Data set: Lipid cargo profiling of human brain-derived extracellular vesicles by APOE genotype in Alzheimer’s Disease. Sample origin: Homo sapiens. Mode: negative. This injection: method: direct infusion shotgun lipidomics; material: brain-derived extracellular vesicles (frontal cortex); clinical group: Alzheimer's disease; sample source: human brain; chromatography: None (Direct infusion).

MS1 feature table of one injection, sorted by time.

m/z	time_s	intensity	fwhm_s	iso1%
890.670	30	6.3e4	4	-
819.537	30	5.7e4	4	-
799.551	30	5.3e4	7	-
805.544	31	7.6e4	18	-
851.528	31	6.7e4	7	-
815.528	31	7.0e4	8	-
620.357	31	7.0e4	7	-
949.567	31	5.4e4	7	-
580.363	32	5.8e4	8	-
741.472	32	4.9e4	7	-
893.539	32	7.5e4	7	-
587.319	32	5.8e4	5	-
890.603	33	7.7e4	7	-
676.383	33	5.0e4	4	-
773.554	33	7.9e4	5	-
847.663	34	6.7e4	7	-
868.535	35	8.7e4	12	-
804.517	35	7.9e4	10	-
843.632	35	6.7e4	7	-
832.515	35	6.6e4	5	-
776.437	35	6.5e4	5	-
870.624	35	6.3e4	8	-
914.541	35	6.2e4	3	-
782.569	35	5.1e4	3	-
788.583	35	5.1e4	7	-
837.624	35	6.8e4	28	-
909.638	35	6.5e4	7	-
918.670	36	9.8e4	4	-
760.949	36	4.4e4	4	-
847.627	36	5.1e4	7	-
834.566	37	1.2e5	48	-
876.590	37	7.0e4	12	-
740.483	37	6.1e4	7	144
762.507	37	5.5e4	4	-
785.517	37	5.2e4	4	-
658.573	37	5.9e4	7	-
672.459	37	5.2e4	7	-
831.525	38	7.0e4	9	-
722.512	38	5.5e4	3	-
821.536	39	7.0e4	32	-
842.552	39	6.1e4	13	-
709.442	39	5.8e4	12	-
682.509	39	5.1e4	6	-
624.352	39	5.1e4	4	-
779.521	39	8.7e4	28	-
866.660	39	7.5e4	16	-
856.499	39	7.4e4	11	-
756.556	39	6.5e4	6	-
565.334	39	5.5e4	12	-
832.609	40	6.7e4	8	-
943.805	40	5.3e4	16	-
700.989	40	1.1e5	41	-
835.569	40	9.5e4	4	-
942.928	40	8.1e4	14	-
627.532	40	7.9e4	9	-
754.517	40	7.8e4	8	-
872.531	40	6.3e4	9	-
778.540	40	6.1e4	5	-
868.608	40	6.0e4	14	-
735.002	40	5.7e4	5	-
875.613	41	1.1e5	7	-
842.935	41	7.3e4	6	-
902.547	41	7.2e4	32	-
850.524	41	7.1e4	20	-
729.545	41	6.6e4	4	-
570.466	41	5.2e4	8	-
775.533	41	1.7e5	50	-
659.539	41	9.9e4	22	-
600.533	41	9.4e4	7	-
634.337	41	8.0e4	33	-
845.538	41	8.0e4	11	-
765.527	41	7.7e4	40	-
657.505	41	7.7e4	9	-
591.404	41	7.3e4	21	-
740.984	41	6.3e4	7	-
628.480	41	6.1e4	12	-
866.520	41	5.9e4	12	-
931.639	42	7.2e4	6	-
620.357	42	6.7e4	13	-
582.380	42	5.9e4	5	-
819.538	42	5.8e4	6	-
733.995	42	6.1e4	8	-
872.568	42	5.1e4	6	-
769.519	43	6.6e4	20	-
732.484	43	5.8e4	3	-
859.628	43	6.5e4	7	-
825.934	43	6.1e4	5	-
819.553	43	6.0e4	13	-
796.600	44	8.0e4	29	-
595.890	44	7.2e4	7	-
830.629	44	7.1e4	8	-
847.663	44	6.2e4	8	-
843.632	44	6.1e4	7	-
565.440	44	6.0e4	10	-
805.543	46	6.0e4	9	-
729.017	46	5.0e4	3	-
741.489	46	8.9e4	31	-
828.505	46	4.5e4	8	-
595.388	47	7.5e4	14	-
735.002	47	6.0e4	5	-
648.353	47	4.8e4	5	-
606.378	47	4.6e4	3	-
728.514	47	9.8e4	44	-
828.578	47	8.0e4	18	-
835.569	47	6.8e4	14	-
904.950	47	5.2e4	12	-
720.861	47	5.0e4	7	-
804.516	47	5.0e4	5	-
832.609	47	4.8e4	3	-
658.572	47	4.8e4	5	-
718.531	47	4.4e4	6	-
725.939	48	6.6e4	19	-
799.552	48	4.1e4	6	-
842.935	48	5.8e4	5	-
614.529	48	5.3e4	5	-
870.516	49	6.2e4	7	-
976.931	50	5.6e4	5	-
638.368	50	4.9e4	6	-
709.945	50	5.7e4	5	-
576.955	50	5.4e4	10	-
801.513	52	5.2e4	4	-
775.937	52	5.7e4	4	-
580.363	52	5.2e4	7	-
742.941	53	7.6e4	10	-
740.483	53	7.3e4	5	-
736.990	53	6.4e4	10	-
974.790	53	6.9e4	13	-
871.951	53	6.5e4	4	-
876.652	53	6.3e4	12	-
740.523	53	6.1e4	8	-
846.505	53	5.3e4	8	-
936.843	53	5.1e4	2	-
847.628	53	5.0e4	9	-
917.542	54	8.2e4	13	-
733.491	54	8.1e4	29	-
754.517	54	6.9e4	17	-
880.611	54	6.5e4	8	-
698.472	54	5.7e4	9	-
729.545	54	5.6e4	7	-
914.505	54	5.5e4	3	-
793.504	54	4.6e4	3	-
866.520	55	6.3e4	8	-
868.608	55	5.9e4	4	-
657.505	55	5.7e4	9	-
661.548	55	4.9e4	3	-
591.404	55	5.1e4	10	-
582.380	55	4.9e4	6	-
756.555	55	4.8e4	6	-
854.503	56	9.2e4	10	-
870.515	56	6.6e4	9	-
822.634	56	6.3e4	23	-
655.564	56	5.3e4	7	-
827.494	56	5.1e4	9	-
973.839	57	7.7e4	32	-
749.534	58	1.3e5	18	-
878.668	58	8.0e4	25	-
850.524	58	7.5e4	6	-
943.805	58	7.5e4	9	-
658.573	58	7.4e4	5	-
627.532	58	7.2e4	7	-
778.540	58	6.3e4	12	-
668.379	58	6.3e4	4	-
931.639	58	6.2e4	10	-
821.858	58	6.0e4	7	-
860.675	58	5.7e4	11	-
798.565	58	1.2e5	6	-
784.515	58	1.2e5	5	-
727.493	58	1.1e5	3	-
764.559	58	9.8e4	6	-
863.613	58	8.8e4	6	-
631.509	58	8.7e4	10	-
734.500	58	8.7e4	3	-
763.527	58	8.6e4	9	-
892.932	58	8.5e4	28	-
736.487	58	7.8e4	5	-
847.664	58	7.4e4	7	-
890.603	58	7.0e4	11	-
839.642	58	6.9e4	5	-
859.628	58	6.7e4	6	-
965.562	58	6.6e4	11	-
876.590	58	6.3e4	14	-
974.790	58	6.2e4	3	-
827.522	58	5.9e4	13	-
745.523	58	5.9e4	5	-
858.550	58	5.8e4	3	-
976.931	58	5.7e4	9	-
805.544	58	5.6e4	6	-
565.440	58	5.3e4	7	-
938.835	59	1.1e5	53	-
823.566	59	8.0e4	12	-
741.992	59	7.3e4	24	-
779.521	59	6.8e4	6	-
659.539	59	6.8e4	12	-
740.539	59	6.8e4	9	-
842.935	59	6.7e4	7	-
604.480	59	6.4e4	4	-
916.522	59	5.9e4	9	-
851.564	59	5.8e4	12	-
686.606	59	4.8e4	5	-
871.951	59	4.7e4	3	-
725.940	59	8.0e4	4	-
968.946	59	7.9e4	5	-
804.516	59	7.1e4	6	-
860.596	59	6.8e4	8	-
838.525	59	6.7e4	3	-
740.012	59	6.6e4	7	-
740.483	59	6.2e4	3	-
769.572	59	6.0e4	10	-
732.483	59	5.7e4	5	-
832.609	59	5.6e4	7	-
937.943	59	5.4e4	15	-
614.529	59	5.3e4	6	-
902.936	59	5.3e4	11	-
830.593	59	5.1e4	7	-
950.534	59	5.1e4	3	-
870.624	59	5.0e4	4	-
587.319	59	4.9e4	8	-
661.548	59	4.7e4	3	-
806.533	60	6.9e4	8	-
830.555	60	6.8e4	21	-
832.515	60	5.0e4	7	-
627.560	61	4.6e4	7	-
986.937	61	1.8e4	4	-
782.549	62	4.5e4	5	-
729.490	62	4.2e4	4	-
736.990	64	6.7e4	6	-
801.512	64	6.5e4	10	-
818.629	64	5.6e4	12	-
817.506	64	4.9e4	4	-
778.540	64	4.8e4	5	-
974.790	65	6.5e4	16	-
756.520	65	6.4e4	4	-
709.442	65	5.5e4	4	-
876.590	65	4.2e4	4	-
575.445	65	4.2e4	8	-
838.526	65	4.0e4	4	-
593.045	65	3.9e4	3	-
768.959	65	3.8e4	7	-
847.664	66	3.9e4	3	-
723.499	68	6.6e4	6	-
740.483	68	6.1e4	4	-
556.305	68	5.2e4	8	-
839.642	68	3.9e4	5	-
835.647	69	4.3e4	5	-
828.488	69	3.8e4	8	-
580.326	69	1.6e5	8	-
841.581	69	1.3e5	8	-
913.583	69	1.2e5	6	-
742.498	69	1.0e5	6	-
636.352	69	1.0e5	5	-
834.566	69	9.9e4	10	-
723.480	69	9.0e4	5	-
867.597	69	8.6e4	7	-
754.577	69	8.1e4	4	-
582.285	69	7.6e4	8	-
796.515	69	7.6e4	8	-
812.582	69	6.8e4	6	-
787.570	69	6.7e4	6	-
741.489	69	6.6e4	10	-
736.990	69	6.2e4	14	-
870.515	69	5.8e4	3	-
828.540	69	5.4e4	7	-
620.357	69	5.4e4	10	-
729.545	69	5.1e4	9	-
830.555	69	4.6e4	9	-
842.551	69	4.5e4	4	-
788.977	69	4.0e4	4	-
659.539	70	5.6e4	6	-
912.462	70	4.4e4	3	-
726.948	70	3.7e4	6	-
804.540	71	1.4e5	8	50
898.510	71	9.3e4	6	-
807.503	71	7.6e4	5	-
642.947	71	7.0e4	6	-
850.524	71	6.1e4	9	-
608.321	71	6.0e4	7	-
581.330	71	5.3e4	5	-
560.592	71	5.1e4	13	-
728.481	71	4.8e4	9	-
698.974	71	4.6e4	5	-
914.541	71	4.3e4	5	-
657.505	71	4.2e4	7	-
886.943	71	4.2e4	3	-
682.574	71	3.9e4	6	-
896.493	71	3.8e4	5	-
787.856	71	3.7e4	7	-
630.552	71	3.7e4	8	-
659.948	71	3.5e4	3	-
785.554	71	1.8e5	10	-
786.568	71	1.3e5	10	-
790.538	71	8.7e4	6	-
830.520	71	8.0e4	10	-
795.520	71	7.7e4	8	-
855.506	71	6.0e4	13	-
854.522	71	5.0e4	7	-
910.466	71	4.3e4	7	-
740.539	71	3.9e4	8	-
753.505	71	3.8e4	4	-
797.566	72	1.1e5	10	-
800.509	72	1.1e5	8	-
784.515	72	1.0e5	10	-
845.539	72	5.5e4	4	-
866.520	72	5.2e4	6	-
773.554	72	5.0e4	9	-
860.675	72	4.0e4	5	-
832.609	72	3.8e4	6	-
601.324	72	3.7e4	5	-
816.533	72	1.5e5	9	-
722.514	72	5.7e4	2	-
954.844	72	4.8e4	13	-
886.655	72	4.5e4	4	-
762.507	72	4.3e4	8	-
781.573	72	3.0e4	5	-
711.626	72	3.0e4	10	-
860.657	72	2.9e4	9	-
850.667	73	3.7e4	9	-
833.520	74	1.7e5	10	-
693.472	74	1.6e5	10	-
806.549	74	1.6e5	10	-
842.593	74	1.5e5	5	61
866.593	74	1.4e5	10	-
836.579	74	1.4e5	2	51
832.551	74	1.4e5	10	-
942.810	74	1.3e5	9	-
715.005	74	1.2e5	5	-
852.577	74	1.2e5	4	-
973.786	74	1.2e5	3	-
769.505	74	1.2e5	10	-
822.530	74	1.1e5	8	-
708.438	74	1.1e5	10	-
721.504	74	1.1e5	3	-
844.536	74	1.1e5	8	-
798.531	74	9.4e4	10	-
844.608	74	9.1e4	3	-
595.389	74	7.7e4	6	-
765.528	74	7.5e4	6	-
751.529	74	6.6e4	4	-
856.500	74	5.8e4	7	-
827.522	74	5.5e4	3	-
799.566	74	5.5e4	6	-
902.841	74	5.4e4	5	-
835.569	74	5.1e4	9	-
838.525	74	5.1e4	3	-
830.629	74	4.9e4	6	-
796.599	74	4.5e4	4	-
890.686	74	4.3e4	4	-
878.668	74	4.2e4	5	-
860.538	74	3.7e4	3	-
893.538	75	5.4e4	4	-
827.564	75	5.4e4	10	-
794.568	75	5.0e4	9	-
627.561	76	2.7e4	3	-
592.950	76	6.8e4	12	-
659.948	76	6.3e4	3	-
842.935	76	5.5e4	3	-
775.937	76	5.0e4	5	-
886.943	76	4.4e4	5	-
886.655	76	3.4e4	3	-
619.417	77	1.3e5	3	-
698.605	77	3.4e4	3	-
810.947	80	4.5e4	10	-
630.496	81	1.8e5	4	-
808.528	81	1.4e5	4	-
836.580	81	1.2e5	3	75
852.577	81	1.2e5	3	61
711.480	81	1.1e5	3	106
900.625	81	1.1e5	4	65
757.503	81	9.8e4	3	-
744.520	81	9.5e4	3	-
636.353	81	9.2e4	4	-
699.480	81	8.9e4	4	109
752.502	81	8.8e4	4	65
760.551	81	8.6e4	3	-
818.629	81	7.2e4	3	-
599.321	81	7.1e4	7	-
856.500	81	6.0e4	3	-
608.321	81	5.6e4	12	-
870.515	81	5.0e4	10	-
837.624	81	4.8e4	13	-
620.357	81	4.4e4	9	-
661.548	81	4.4e4	13	-
660.956	81	3.7e4	8	-
674.368	81	3.6e4	5	-
876.626	81	1.8e5	3	68
832.551	81	1.8e5	3	-
872.676	81	1.8e5	3	-
865.656	81	1.7e5	3	-
842.593	81	1.7e5	3	-
693.472	81	1.6e5	4	-
680.512	81	1.6e5	4	-
640.348	81	1.6e5	4	39
850.637	81	1.6e5	3	-
763.554	81	1.5e5	4	-
902.607	81	1.5e5	3	45
780.534	81	1.4e5	3	-
913.583	81	1.4e5	3	58
933.537	81	1.4e5	3	46
822.563	81	1.4e5	3	-
874.610	81	1.4e5	3	63
914.640	81	1.4e5	3	57
